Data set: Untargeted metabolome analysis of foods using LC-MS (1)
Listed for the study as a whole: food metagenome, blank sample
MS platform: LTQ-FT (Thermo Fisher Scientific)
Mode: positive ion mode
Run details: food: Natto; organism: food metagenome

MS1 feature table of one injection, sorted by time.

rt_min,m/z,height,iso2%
29.08,547.273,2.1e5,-
29.08,464.222,1.7e5,-
29.14,300.191,1.0e6,-
29.14,527.288,4.0e5,-
29.14,381.177,3.8e5,-
29.14,360.213,3.7e5,-
29.14,273.180,3.0e5,-
29.21,253.142,1.2e6,-
29.21,374.264,4.3e5,-
29.21,557.292,1.8e5,-
29.21,442.267,1.5e5,-
29.21,524.234,1.5e5,-
29.27,461.333,1.1e6,-
29.27,543.312,7.9e5,-
29.27,361.171,6.9e5,-
29.27,334.673,4.3e5,-
29.27,1120.594,2.0e5,-
29.27,552.181,1.9e5,-
29.27,376.172,1.5e5,-
29.27,846.069,1.4e5,-
29.33,463.219,7.4e5,-
29.33,302.207,6.0e5,-
29.33,791.320,4.9e5,-
29.33,459.318,2.6e5,-
29.33,532.370,2.3e5,-
29.33,316.186,2.3e5,-
29.33,491.307,2.0e5,-
29.33,659.392,1.7e5,-
29.33,428.743,1.6e5,-
29.33,562.069,1.4e5,-
29.40,504.225,8.8e5,-
29.40,805.393,5.7e5,-
29.40,307.199,5.3e5,-
29.40,962.241,3.4e5,-
29.40,432.231,3.4e5,-
29.40,417.233,2.4e5,-
29.40,566.244,2.3e5,-
29.40,243.133,1.9e5,-
29.40,483.298,1.5e5,-
29.47,247.128,1.1e6,-
